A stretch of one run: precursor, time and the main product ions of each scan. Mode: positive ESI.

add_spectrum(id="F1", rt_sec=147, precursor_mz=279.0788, mz=np.array([79.040, 130.013, 144.058, 156.067, 157.049, 157.076, 171.054, 175.025, 185.070, 186.081, 188.037, 189.048, 200.038, 201.066, 217.041, 218.056, 261.069, 262.069]), i=np.array([42, 63, 45, 233, 56, 251, 132, 84, 644, 86, 63, 104, 64, 71, 283, 90, 999, 159]))

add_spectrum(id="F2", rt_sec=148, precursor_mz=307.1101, mz=np.array([156.071, 169.075, 170.085, 171.088, 185.072, 197.068, 199.089, 200.046, 200.096, 217.044, 229.041, 231.051, 232.063, 245.076, 247.091, 248.091, 275.085, 276.092]), i=np.array([117, 102, 116, 205, 80, 77, 440, 85, 98, 225, 79, 208, 170, 183, 122, 78, 999, 76]))

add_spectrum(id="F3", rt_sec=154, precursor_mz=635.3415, mz=np.array([93.068, 107.087, 121.102, 125.023, 135.116, 141.052, 153.056, 165.055, 223.101, 247.135, 275.157, 289.140, 293.178, 307.159, 311.186, 312.187, 325.167, 333.160]), i=np.array([171, 265, 236, 423, 273, 243, 148, 170, 327, 172, 173, 369, 951, 323, 999, 147, 146, 161]))

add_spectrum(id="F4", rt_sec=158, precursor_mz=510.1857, mz=np.array([87.044, 193.028, 207.046, 214.091, 232.051, 249.054, 250.063, 278.031, 335.092, 336.099, 337.102, 339.082, 364.092, 382.103, 422.172, 424.110, 468.182, 510.192]), i=np.array([145, 97, 170, 67, 70, 67, 640, 69, 76, 999, 103, 91, 186, 96, 307, 182, 118, 728]))

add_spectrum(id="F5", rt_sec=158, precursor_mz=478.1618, mz=np.array([194.033, 247.037, 257.064, 258.065, 271.080, 272.081, 276.040, 300.118, 330.089, 332.080, 345.116, 358.158, 390.147, 391.152, 392.147, 393.136, 394.138, 478.169]), i=np.array([50, 94, 41, 44, 43, 49, 53, 121, 49, 42, 45, 37, 999, 186, 64, 64, 53, 309]))

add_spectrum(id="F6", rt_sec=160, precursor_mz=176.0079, mz=np.array([72.988, 76.998, 81.994, 86.002, 86.991, 95.008, 95.991, 96.995, 103.993, 104.014, 109.023, 116.005, 116.112, 118.000, 125.009, 146.000, 152.956]), i=np.array([54, 96, 34, 569, 78, 999, 44, 42, 26, 359, 45, 332, 52, 48, 43, 116, 26]))

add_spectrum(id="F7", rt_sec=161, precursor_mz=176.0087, mz=np.array([72.992, 73.981, 76.997, 77.990, 86.003, 86.992, 94.982, 95.009, 95.997, 97.004, 98.015, 104.014, 107.001, 116.005, 120.045, 125.010, 137.147, 146.008]), i=np.array([39, 52, 122, 127, 686, 98, 32, 999, 110, 37, 51, 378, 91, 165, 43, 63, 23, 49]))

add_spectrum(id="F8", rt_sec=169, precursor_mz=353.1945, mz=np.array([133.067, 143.082, 145.064, 145.102, 151.043, 158.072, 159.080, 171.081, 176.115, 186.070, 189.091, 201.091, 233.150, 247.139, 247.169, 275.168, 289.178, 299.161]), i=np.array([270, 334, 295, 418, 323, 388, 384, 378, 329, 447, 427, 694, 286, 317, 855, 350, 999, 344]))

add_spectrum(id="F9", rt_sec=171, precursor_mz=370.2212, mz=np.array([113.060, 121.066, 131.087, 135.082, 161.094, 191.101, 201.091, 229.122, 231.138, 233.154, 241.115, 247.169, 249.114, 259.128, 260.140, 271.171, 289.181, 317.177]), i=np.array([171, 253, 355, 237, 411, 168, 882, 259, 217, 196, 194, 569, 177, 350, 236, 317, 999, 375]))

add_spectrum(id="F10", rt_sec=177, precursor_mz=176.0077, mz=np.array([76.998, 85.970, 86.002, 86.992, 94.954, 95.009, 96.003, 99.000, 104.014, 107.996, 109.008, 116.005, 117.999, 125.009, 146.006]), i=np.array([68, 29, 404, 160, 34, 999, 22, 23, 177, 43, 21, 219, 52, 150, 71]))

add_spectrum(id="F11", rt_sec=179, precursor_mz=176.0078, mz=np.array([76.998, 85.887, 86.003, 86.993, 90.002, 95.008, 95.076, 95.998, 97.994, 104.011, 105.928, 107.994, 116.006, 117.003, 118.969, 125.008, 134.986, 146.007]), i=np.array([256, 61, 159, 49, 52, 999, 100, 129, 48, 341, 76, 101, 398, 68, 83, 235, 47, 180]))

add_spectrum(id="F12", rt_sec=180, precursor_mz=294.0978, mz=np.array([144.068, 155.061, 157.073, 158.055, 159.015, 169.077, 170.049, 185.072, 186.026, 187.029, 201.050, 215.028, 216.035, 217.040, 231.058, 232.060, 277.070, 294.100]), i=np.array([77, 131, 64, 59, 122, 51, 69, 72, 130, 158, 55, 691, 999, 127, 625, 106, 53, 80]))

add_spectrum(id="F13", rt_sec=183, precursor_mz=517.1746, mz=np.array([83.046, 101.062, 139.006, 157.017, 171.105, 175.029, 193.036, 209.084, 231.056, 282.084, 314.106, 331.073, 343.070, 354.110, 361.081, 443.137, 467.157, 517.174]), i=np.array([406, 280, 346, 308, 220, 404, 269, 191, 210, 193, 379, 176, 273, 907, 999, 217, 193, 820]))

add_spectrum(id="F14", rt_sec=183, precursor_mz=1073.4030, mz=np.array([81.034, 83.048, 99.044, 101.057, 109.030, 127.038, 209.080, 227.091, 228.092, 245.103, 310.135, 327.144, 328.148, 453.196, 489.195, 553.238, 571.236, 574.686]), i=np.array([51, 999, 63, 75, 68, 72, 296, 679, 91, 230, 65, 706, 104, 63, 192, 50, 208, 69]))

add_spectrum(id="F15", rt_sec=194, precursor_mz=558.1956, mz=np.array([83.048, 127.038, 139.005, 157.015, 175.027, 185.083, 193.039, 213.046, 227.091, 255.053, 299.078, 314.103, 343.069, 361.085, 362.093, 425.113, 443.122, 558.201]), i=np.array([213, 56, 75, 98, 191, 46, 152, 52, 42, 42, 64, 133, 153, 209, 42, 103, 184, 999]))

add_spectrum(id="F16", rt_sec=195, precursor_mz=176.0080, mz=np.array([72.992, 76.995, 86.002, 86.995, 94.977, 95.010, 95.999, 99.007, 102.950, 104.017, 106.999, 108.993, 109.141, 116.006, 134.112, 146.006]), i=np.array([134, 217, 310, 255, 84, 966, 175, 41, 51, 358, 41, 86, 46, 999, 35, 179]))

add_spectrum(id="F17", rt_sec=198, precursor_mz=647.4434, mz=np.array([265.163, 335.220, 336.221, 337.228, 353.219, 354.218, 647.451]), i=np.array([70, 999, 187, 21, 106, 25, 20]))

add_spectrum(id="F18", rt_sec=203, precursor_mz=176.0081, mz=np.array([72.988, 76.997, 85.914, 86.004, 86.994, 87.987, 95.009, 95.998, 96.999, 102.954, 104.015, 107.000, 109.990, 116.006, 118.991, 119.923, 125.010, 147.005]), i=np.array([55, 125, 52, 473, 188, 43, 999, 102, 42, 41, 175, 47, 44, 396, 50, 55, 94, 46]))

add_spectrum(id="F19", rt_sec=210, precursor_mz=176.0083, mz=np.array([74.971, 76.997, 77.988, 85.912, 86.004, 86.994, 87.922, 94.983, 95.009, 96.011, 104.014, 107.001, 116.006, 116.998, 124.890, 125.011, 146.009, 147.007]), i=np.array([58, 190, 205, 62, 207, 100, 35, 29, 999, 165, 319, 35, 202, 84, 50, 37, 41, 40]))

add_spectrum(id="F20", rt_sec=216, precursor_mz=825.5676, mz=np.array([119.085, 131.086, 135.080, 143.085, 145.100, 147.078, 159.080, 159.116, 173.134, 185.133, 187.148, 197.132, 203.145, 205.159, 215.145, 216.148, 233.155, 234.159]), i=np.array([80, 197, 63, 64, 113, 84, 188, 81, 78, 319, 334, 92, 159, 78, 501, 86, 999, 117]))

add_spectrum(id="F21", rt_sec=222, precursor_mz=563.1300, mz=np.array([231.064, 243.068, 259.018, 276.037, 299.057, 300.035, 302.042, 306.054, 307.050, 313.038, 320.043, 321.052, 331.053, 350.014, 350.059, 351.062, 366.071, 382.081]), i=np.array([30, 76, 32, 46, 40, 42, 35, 70, 35, 37, 162, 74, 30, 28, 999, 202, 241, 42]))

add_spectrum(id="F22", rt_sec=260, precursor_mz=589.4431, mz=np.array([79.053, 81.069, 91.054, 93.069, 95.086, 105.042, 105.071, 107.084, 120.095, 121.102, 135.115, 145.096, 147.119, 149.133, 161.136, 259.207, 277.217, 589.448]), i=np.array([95, 250, 119, 165, 167, 105, 127, 284, 98, 149, 256, 92, 107, 108, 82, 121, 759, 999]))

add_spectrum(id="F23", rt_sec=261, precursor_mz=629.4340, mz=np.array([138.069, 153.119, 186.133, 197.103, 235.155, 317.165, 317.200, 335.221, 336.215, 486.515, 525.456, 599.387, 611.432, 629.440]), i=np.array([13, 18, 11, 11, 11, 20, 12, 115, 24, 16, 19, 14, 26, 999]))

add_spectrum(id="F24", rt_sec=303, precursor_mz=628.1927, mz=np.array([73.046, 91.056, 149.043, 223.064, 225.042, 226.042, 227.040, 266.999, 281.053, 285.010, 297.083, 299.061, 300.063, 355.069, 356.069, 359.025, 371.103, 372.100]), i=np.array([268, 372, 158, 429, 634, 271, 192, 122, 249, 461, 117, 681, 126, 999, 225, 156, 428, 140]))

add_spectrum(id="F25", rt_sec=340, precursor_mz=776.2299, mz=np.array([73.046, 91.056, 167.057, 223.065, 225.042, 267.000, 281.051, 283.035, 285.011, 299.062, 355.070, 356.070, 359.030, 371.101, 372.102, 429.090, 445.124, 503.112]), i=np.array([382, 391, 242, 409, 625, 190, 275, 249, 666, 999, 924, 337, 384, 746, 217, 387, 298, 202]))

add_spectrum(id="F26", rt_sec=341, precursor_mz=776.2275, mz=np.array([73.047, 91.057, 167.054, 223.064, 225.039, 226.044, 266.998, 281.048, 285.009, 297.083, 299.061, 300.062, 355.070, 359.027, 371.103, 372.103, 429.090, 445.122]), i=np.array([119, 200, 230, 264, 398, 210, 113, 241, 347, 140, 999, 212, 658, 124, 377, 167, 251, 130]))

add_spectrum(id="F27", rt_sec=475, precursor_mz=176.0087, mz=np.array([76.997, 77.987, 86.002, 86.993, 95.008, 95.998, 104.014, 107.000, 107.997, 116.005, 116.995, 125.010, 146.006]), i=np.array([106, 23, 454, 79, 999, 90, 242, 52, 23, 323, 36, 106, 137]))

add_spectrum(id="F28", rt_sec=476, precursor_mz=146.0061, mz=np.array([70.958, 71.929, 72.937, 88.971, 90.947, 100.940, 106.954, 107.944, 108.963, 113.959, 114.922, 116.918, 117.976, 118.926, 122.964, 130.972, 134.918, 136.921]), i=np.array([90, 320, 200, 118, 529, 109, 44, 119, 193, 141, 177, 100, 115, 90, 96, 89, 999, 82]))

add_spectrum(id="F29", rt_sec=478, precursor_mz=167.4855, mz=np.array([78.014, 89.010, 90.998, 91.988, 93.022, 99.010, 100.000, 101.003, 101.985, 101.998, 102.994, 108.016, 108.956, 109.006, 110.011, 129.014, 134.920, 139.964]), i=np.array([95, 161, 113, 139, 111, 114, 999, 182, 220, 347, 87, 136, 90, 513, 195, 90, 109, 128]))

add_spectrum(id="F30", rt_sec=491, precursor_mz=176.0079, mz=np.array([77.000, 77.988, 78.014, 81.989, 86.003, 86.981, 86.993, 95.009, 96.008, 97.993, 98.992, 104.012, 113.018, 116.006, 118.987, 125.013, 129.012, 137.004]), i=np.array([253, 54, 35, 64, 435, 44, 99, 999, 96, 41, 38, 414, 46, 334, 44, 54, 38, 50]))

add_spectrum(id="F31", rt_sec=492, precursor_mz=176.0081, mz=np.array([76.998, 78.991, 86.004, 86.979, 86.999, 88.001, 95.008, 96.005, 97.004, 98.989, 100.939, 104.013, 106.998, 107.099, 116.005, 117.006, 125.011, 146.006]), i=np.array([137, 57, 449, 42, 77, 74, 999, 65, 36, 44, 48, 140, 138, 48, 364, 79, 301, 144]))

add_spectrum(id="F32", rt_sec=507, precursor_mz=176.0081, mz=np.array([69.990, 76.997, 77.995, 86.003, 86.993, 95.009, 96.009, 96.996, 102.923, 104.013, 107.001, 110.012, 116.005, 118.991, 119.918, 120.964, 125.009, 146.000]), i=np.array([30, 260, 29, 223, 33, 999, 95, 69, 28, 153, 36, 35, 164, 28, 25, 26, 62, 39]))

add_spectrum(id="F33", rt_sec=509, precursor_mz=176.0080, mz=np.array([76.996, 80.010, 85.945, 86.004, 86.990, 95.009, 95.998, 97.005, 104.014, 107.000, 108.012, 116.007, 117.997, 118.988, 146.005, 146.079]), i=np.array([112, 40, 25, 268, 140, 999, 157, 38, 214, 96, 45, 70, 40, 49, 99, 27]))

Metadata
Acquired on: Maxis II HD Bruker q-TOF
This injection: run type: standard; material: 2-(4-methoxyphenyl)-2,3-dihydrochromen-4-one
Study: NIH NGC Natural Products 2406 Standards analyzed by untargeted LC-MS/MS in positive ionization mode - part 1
